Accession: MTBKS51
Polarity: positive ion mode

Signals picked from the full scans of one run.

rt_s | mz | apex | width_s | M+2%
202 | 351.109 | 4.4e1 | 3 | -
205 | 225.077 | 1.1e2 | 3 | -
206 | 208.074 | 5.1e1 | 2 | -
206 | 409.111 | 3.1e1 | 3 | -
206 | 154.992 | 3.7e1 | 3 | -
207 | 102.018 | 3.2e1 | 4 | -
209 | 369.122 | 3.9e1 | 3 | -
211 | 154.993 | 4.6e1 | 5 | -
212 | 158.005 | 1.0e2 | 17 | -
212 | 369.120 | 9.0e1 | 5 | -
213 | 757.230 | 7.7e1 | 4 | -
214 | 115.967 | 3.4e1 | 27 | -
215 | 611.166 | 3.0e1 | 5 | -
219 | 130.010 | 5.6e1 | 41 | -
220 | 459.064 | 3.0e1 | 3 | -
222 | 125.027 | 4.3e1 | 4 | -
223 | 110.020 | 3.6e1 | 36 | -
224 | 648.091 | 7.0e1 | 4 | -
224 | 440.155 | 1.0e2 | 3 | -
224 | 207.067 | 4.2e1 | 7 | -
225 | 422.144 | 7.1e1 | 3 | -
225 | 364.128 | 8.3e1 | 4 | -
228 | 102.015 | 4.8e1 | 27 | -
228 | 154.991 | 4.7e1 | 12 | -
229 | 236.135 | 4.5e1 | 3 | -
229 | 388.260 | 3.7e1 | 3 | -
229 | 398.191 | 7.1e1 | 3 | -
229 | 488.070 | 4.2e1 | 4 | -
229 | 426.093 | 3.1e1 | 4 | -
230 | 325.114 | 1.0e2 | 3 | -
230 | 811.224 | 9.0e1 | 2 | -
230 | 369.120 | 8.7e1 | 3 | -
230 | 415.088 | 8.7e1 | 2 | -
230 | 994.280 | 8.3e1 | 2 | -
230 | 1060.262 | 8.2e1 | 2 | -
230 | 599.161 | 7.8e1 | 3 | -
230 | 611.193 | 6.4e1 | 2 | -
230 | 662.120 | 5.4e1 | 3 | -
230 | 531.172 | 5.1e1 | 2 | -
230 | 233.088 | 4.5e1 | 3 | -
230 | 307.182 | 4.2e1 | 3 | -
230 | 798.231 | 4.1e1 | 3 | -
230 | 432.188 | 3.9e1 | 3 | -
230 | 145.055 | 3.9e1 | 3 | -
230 | 406.102 | 3.8e1 | 3 | -
230 | 182.986 | 3.6e1 | 2 | -
230 | 602.107 | 1.0e2 | 2 | -
230 | 418.176 | 9.2e1 | 3 | -
230 | 174.972 | 7.9e1 | 4 | -
230 | 459.061 | 5.4e1 | 3 | -
230 | 415.584 | 4.6e1 | 3 | -
230 | 349.076 | 3.8e1 | 3 | -
231 | 176.971 | 3.3e1 | 5 | -
231 | 234.995 | 3.0e1 | 4 | -
231 | 438.054 | 3.0e1 | 4 | -
231 | 918.140 | 3.7e1 | 3 | -
231 | 385.124 | 3.6e1 | 5 | -
232 | 154.987 | 4.4e1 | 3 | -
232 | 595.172 | 1.1e2 | 3 | -
232 | 531.997 | 6.5e1 | 3 | -
232 | 383.124 | 6.0e1 | 3 | -
232 | 479.082 | 5.3e1 | 3 | -
232 | 431.119 | 4.9e1 | 4 | -
232 | 381.116 | 4.7e1 | 3 | -
232 | 219.059 | 4.6e1 | 2 | -
232 | 308.108 | 3.5e1 | 3 | -
233 | 319.144 | 9.0e1 | 3 | -
233 | 423.083 | 7.5e1 | 2 | -
233 | 382.103 | 6.9e1 | 4 | -
233 | 177.081 | 5.4e1 | 3 | -
233 | 878.212 | 5.3e1 | 3 | -
233 | 398.114 | 4.9e1 | 3 | -
233 | 757.226 | 3.6e1 | 4 | -
235 | 209.156 | 3.6e1 | 3 | -
236 | 524.145 | 3.3e1 | 3 | -
237 | 373.124 | 5.8e1 | 4 | -
237 | 154.991 | 4.2e1 | 6 | -
237 | 102.014 | 3.7e1 | 11 | -
237 | 343.120 | 3.1e1 | 4 | -
238 | 664.112 | 1.0e2 | 2 | -
238 | 790.290 | 8.5e1 | 3 | -
238 | 320.022 | 6.5e1 | 4 | -
238 | 667.123 | 6.1e1 | 3 | -
238 | 826.172 | 5.6e1 | 2 | -
238 | 387.131 | 4.5e1 | 2 | -
238 | 174.974 | 3.9e1 | 5 | -
238 | 811.218 | 3.8e1 | 3 | -
238 | 443.057 | 3.6e1 | 3 | -
238 | 482.060 | 3.5e1 | 2 | -
238 | 438.039 | 3.0e1 | 3 | -
239 | 175.042 | 6.8e1 | 3 | -
239 | 419.173 | 3.8e1 | 2 | -
239 | 242.105 | 3.4e1 | 3 | -
239 | 530.222 | 9.2e1 | 3 | -
240 | 539.192 | 4.1e1 | 3 | -
240 | 387.203 | 6.8e1 | 3 | -
240 | 189.131 | 4.6e1 | 3 | -
240 | 225.151 | 4.5e1 | 3 | -
240 | 163.116 | 3.4e1 | 3 | -
242 | 432.281 | 6.4e1 | 4 | -
242 | 355.120 | 5.0e1 | 4 | -
242 | 191.034 | 4.4e1 | 3 | -
242 | 424.009 | 3.6e1 | 3 | -
242 | 373.129 | 4.1e1 | 4 | -
244 | 102.017 | 4.2e1 | 9 | -
244 | 493.168 | 3.3e1 | 4 | -
244 | 379.103 | 3.9e1 | 4 | -
246 | 757.226 | 7.6e1 | 4 | -
246 | 154.989 | 4.9e1 | 8 | -
246 | 182.976 | 3.6e1 | 6 | -
247 | 112.018 | 4.0e1 | 47 | -
248 | 154.992 | 5.1e1 | 12 | -
249 | 112.966 | 3.1e1 | 5 | -
249 | 424.012 | 3.2e1 | 3 | -
249 | 111.987 | 3.2e1 | 3 | -
250 | 207.067 | 5.2e1 | 5 | -
250 | 354.118 | 5.2e1 | 3 | -
251 | 111.984 | 4.2e1 | 11 | -
251 | 353.175 | 5.1e1 | 4 | -
252 | 193.051 | 1.1e2 | 2 | -
252 | 325.062 | 6.9e1 | 4 | -
253 | 476.311 | 4.5e1 | 3 | -
254 | 115.968 | 3.2e1 | 11 | -
254 | 159.967 | 3.2e1 | 18 | -
255 | 487.040 | 5.6e1 | 4 | -
255 | 619.137 | 4.1e1 | 3 | -
256 | 162.056 | 8.3e1 | 3 | -
256 | 340.161 | 7.6e1 | 5 | -
256 | 287.055 | 3.2e1 | 4 | -
256 | 162.058 | 1.1e2 | 3 | -
256 | 376.053 | 7.7e1 | 3 | -
256 | 345.124 | 4.6e1 | 3 | -
256 | 379.053 | 3.0e1 | 3 | -
257 | 377.042 | 8.5e1 | 5 | -
257 | 231.052 | 6.9e1 | 4 | -
257 | 127.041 | 6.3e1 | 4 | -
257 | 361.092 | 3.0e1 | 2 | -
259 | 112.969 | 3.5e1 | 17 | -
260 | 235.557 | 8.9e1 | 2 | -
260 | 235.625 | 5.5e1 | 3 | -
262 | 575.189 | 4.2e1 | 4 | -
262 | 207.141 | 3.9e1 | 3 | -
263 | 520.341 | 4.5e1 | 3 | -
263 | 510.165 | 7.5e1 | 3 | -
264 | 186.960 | 1.1e2 | 62 | -
264 | 443.305 | 8.2e1 | 4 | -
265 | 182.978 | 3.8e1 | 5 | -
265 | 219.105 | 3.5e1 | 4 | -
266 | 512.208 | 4.9e1 | 4 | -
267 | 240.072 | 1.0e2 | 3 | -
267 | 538.003 | 5.2e1 | 3 | 39
267 | 118.034 | 9.3e1 | 3 | -
267 | 402.129 | 7.5e1 | 3 | -
267 | 479.089 | 4.7e1 | 3 | -
268 | 421.023 | 1.0e2 | 4 | -
268 | 452.039 | 9.3e1 | 4 | -
268 | 455.042 | 9.2e1 | 4 | -
268 | 536.011 | 9.0e1 | 5 | -
268 | 205.046 | 8.0e1 | 3 | -
268 | 535.001 | 7.2e1 | 4 | -
268 | 422.026 | 5.4e1 | 3 | -
268 | 206.055 | 6.0e1 | 4 | -
268 | 177.053 | 4.8e1 | 4 | -
272 | 154.989 | 6.2e1 | 12 | -
273 | 225.150 | 7.7e1 | 3 | -
273 | 189.128 | 4.2e1 | 3 | -
274 | 441.124 | 4.7e1 | 4 | -
275 | 159.967 | 3.7e1 | 10 | -
276 | 528.064 | 1.1e2 | 5 | -
276 | 569.089 | 5.2e1 | 3 | -
276 | 674.124 | 8.1e1 | 4 | -
276 | 287.058 | 3.4e1 | 3 | -
278 | 154.993 | 4.4e1 | 7 | -
278 | 115.967 | 3.6e1 | 35 | -
278 | 169.981 | 3.1e1 | 16 | -
279 | 110.020 | 4.3e1 | 54 | -
279 | 503.199 | 7.0e1 | 4 | -
280 | 102.015 | 4.7e1 | 25 | -
282 | 576.137 | 4.1e1 | 4 | -
282 | 540.255 | 3.6e1 | 3 | -
282 | 154.990 | 5.0e1 | 9 | -
282 | 783.318 | 4.2e1 | 4 | -
283 | 369.117 | 4.8e1 | 3 | -
284 | 374.149 | 4.1e1 | 4 | -
285 | 237.115 | 4.1e1 | 3 | -
286 | 111.983 | 4.3e1 | 8 | -
287 | 419.160 | 1.0e2 | 4 | -
287 | 147.047 | 1.0e2 | 4 | -
287 | 237.038 | 8.3e1 | 4 | -
287 | 179.073 | 8.2e1 | 3 | -
287 | 837.312 | 7.1e1 | 3 | -
287 | 861.277 | 5.0e1 | 3 | -
287 | 558.288 | 4.8e1 | 8 | -
287 | 458.113 | 4.7e1 | 5 | -
287 | 859.296 | 4.7e1 | 3 | -
287 | 311.022 | 4.7e1 | 5 | -
287 | 854.339 | 4.2e1 | 3 | -
287 | 459.124 | 4.2e1 | 3 | -
287 | 370.037 | 3.2e1 | 6 | -
287 | 216.980 | 3.1e1 | 2 | -
